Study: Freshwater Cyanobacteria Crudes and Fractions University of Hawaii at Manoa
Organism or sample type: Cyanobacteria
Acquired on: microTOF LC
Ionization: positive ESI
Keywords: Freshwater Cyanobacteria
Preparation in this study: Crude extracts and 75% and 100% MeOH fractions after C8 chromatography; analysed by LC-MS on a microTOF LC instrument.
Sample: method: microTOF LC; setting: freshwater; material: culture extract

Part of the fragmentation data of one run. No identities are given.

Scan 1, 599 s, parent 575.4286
304.9985 | 1.9
308.3363 | 2.2
310.1748 | 2.1
317.2996 | 2.1
319.2240 | 3.6
334.1765 | 2.6
351.1754 | 1.9
359.3624 | 2.3
361.2621 | 1.7
362.2321 | 2.0
380.3612 | 2.0
441.2928 | 2.6
447.3935 | 1.9
463.3015 | 17.2
464.3093 | 2.9
469.3930 | 1.7
475.8650 | 2.0
531.3250 | 2.7
571.4933 | 2.0
572.4873 | 3.5
573.4438 | 6.4
575.4243 | 100.0

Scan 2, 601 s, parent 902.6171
289.1559 | 1.9
438.1781 | 2.1
461.2935 | 2.1
477.1034 | 2.0
501.2535 | 2.0
538.6780 | 2.3
553.3958 | 3.2
602.0004 | 2.2
657.4973 | 2.0
777.4827 | 2.7
854.2645 | 2.1
866.5494 | 2.1
882.0811 | 2.3
886.8965 | 4.7
894.7926 | 2.2
896.2772 | 2.1
896.8532 | 2.5
898.6276 | 2.4
899.7012 | 3.5
900.4807 | 2.7
901.0980 | 2.1
902.6179 | 100.0

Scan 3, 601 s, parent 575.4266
235.1239 | 9.5
279.2158 | 6.8
291.1974 | 5.7
308.8963 | 5.7
319.2256 | 7.6
322.8537 | 5.7
323.2089 | 6.5
343.9897 | 8.2
361.2500 | 5.7
395.2491 | 7.3
436.2321 | 5.7
441.2928 | 5.4
463.3034 | 10.3
464.3105 | 9.5
517.3658 | 6.0
520.3134 | 8.4
552.8403 | 8.7
572.5314 | 6.0
572.5776 | 17.7
572.8937 | 16.0
573.4249 | 17.9
575.4271 | 100.0

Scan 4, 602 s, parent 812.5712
150.1277 | 100.0
183.1123 | 22.5
331.1766 | 20.5
389.1893 | 19.9
465.3486 | 35.1
501.3249 | 23.8
520.8079 | 21.2
531.2322 | 18.5
584.4098 | 19.2
617.0775 | 19.2
644.9226 | 23.2
670.4371 | 23.2
702.5258 | 21.9
703.5329 | 31.8
707.5000 | 19.2
754.8448 | 20.5
784.7338 | 21.2
788.5421 | 25.8
809.0267 | 29.8
809.5996 | 52.3
810.6176 | 36.4
810.8088 | 29.8

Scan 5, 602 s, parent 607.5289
84.0031 | 4.9
235.0946 | 3.2
310.2759 | 3.3
337.1352 | 4.0
425.2643 | 3.6
469.3654 | 3.8
498.1186 | 4.0
509.4979 | 3.6
563.2458 | 3.3
574.9401 | 3.7
581.3471 | 3.7
585.3040 | 4.4
597.1615 | 5.1
602.0004 | 5.1
604.0981 | 4.3
604.5570 | 3.4
604.9131 | 4.5
605.1541 | 4.5
605.4000 | 7.7
605.5726 | 7.0
605.9714 | 4.4
607.5255 | 100.0

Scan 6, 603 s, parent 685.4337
227.2151 | 10.3
257.9901 | 11.1
321.0807 | 15.0
333.1401 | 11.5
337.1521 | 10.7
376.2572 | 10.3
379.0073 | 12.4
484.3995 | 9.4
513.3716 | 16.7
516.3658 | 9.4
565.2144 | 13.2
634.5552 | 10.7
643.4341 | 9.4
664.6817 | 10.3
671.6628 | 13.2
680.5140 | 11.5
681.5766 | 14.1
682.2779 | 15.4
682.5395 | 31.6
683.4077 | 31.6
683.5657 | 100.0
685.4318 | 84.6

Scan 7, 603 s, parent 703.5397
331.2115 | 22.3
345.2441 | 33.9
352.2200 | 28.1
363.8719 | 25.6
374.1210 | 29.8
405.2541 | 21.5
408.9004 | 20.7
437.8846 | 24.8
446.3154 | 19.8
450.1619 | 22.3
458.3272 | 19.8
517.4528 | 20.7
618.1390 | 24.0
664.7419 | 21.5
671.7124 | 26.5
685.7457 | 20.7
699.5353 | 19.8
700.3264 | 28.1
700.5085 | 29.8
701.5151 | 100.0
701.7974 | 28.1
701.9871 | 25.6

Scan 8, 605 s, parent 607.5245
227.1959 | 5.2
241.1046 | 5.2
287.8998 | 5.4
310.3208 | 7.2
317.2882 | 5.2
337.1313 | 6.5
371.1676 | 5.9
423.3078 | 5.0
436.2454 | 6.5
449.2561 | 5.4
477.3158 | 7.0
505.2864 | 5.9
523.2986 | 7.2
551.3124 | 5.7
575.4815 | 5.7
592.6215 | 5.2
604.5903 | 7.4
605.1268 | 5.2
605.4077 | 16.7
605.5239 | 11.7
605.5599 | 8.0
607.5216 | 100.0

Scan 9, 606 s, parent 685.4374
249.1488 | 15.6
313.1571 | 12.6
321.1264 | 13.8
330.8867 | 17.4
336.3241 | 17.4
337.1429 | 16.8
391.3049 | 15.0
414.3453 | 19.8
528.4882 | 18.0
543.4675 | 15.0
554.5202 | 12.6
575.0471 | 12.6
639.5591 | 13.2
643.5866 | 13.8
664.6926 | 13.2
670.6059 | 13.2
673.4648 | 21.0
682.6854 | 41.9
683.1161 | 18.6
683.2486 | 32.3
683.5591 | 73.0
685.4378 | 100.0

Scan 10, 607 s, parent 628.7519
133.1507 | 11.5
232.1617 | 10.3
324.8843 | 9.2
332.2332 | 10.7
340.3722 | 9.9
411.2239 | 9.2
431.1509 | 21.4
432.1541 | 15.3
445.3328 | 11.1
455.3193 | 8.8
572.3630 | 9.2
585.4273 | 9.2
603.3932 | 8.8
609.6258 | 10.3
609.7675 | 11.8
610.6397 | 8.8
625.3062 | 13.4
625.3693 | 12.2
625.6133 | 25.2
626.4299 | 15.3
626.6260 | 29.4
628.7589 | 100.0

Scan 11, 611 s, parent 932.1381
254.1444 | 4.6
303.1643 | 4.4
438.2982 | 5.6
469.1030 | 5.9
482.2132 | 4.6
605.8699 | 4.5
625.3713 | 4.4
640.4460 | 4.4
728.7849 | 4.9
776.1856 | 5.7
863.8306 | 5.0
887.2573 | 4.9
896.5859 | 5.0
909.4011 | 5.5
911.5555 | 4.9
913.9821 | 5.7
915.1435 | 5.2
920.7979 | 5.0
927.6703 | 5.3
928.0743 | 6.4
928.6635 | 4.9
932.1406 | 100.0

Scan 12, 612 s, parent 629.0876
244.8009 | 2.3
288.2027 | 2.4
299.1816 | 2.7
301.2029 | 2.3
315.1457 | 2.6
379.8144 | 2.4
438.2849 | 2.4
472.9492 | 3.1
546.5182 | 2.7
564.3356 | 2.8
589.4135 | 3.0
602.5167 | 2.7
606.2622 | 2.4
606.5762 | 2.6
609.6415 | 2.4
610.4445 | 3.3
624.3674 | 3.0
625.4739 | 2.5
625.6420 | 7.0
626.6291 | 4.8
626.9171 | 3.1
629.0901 | 100.0
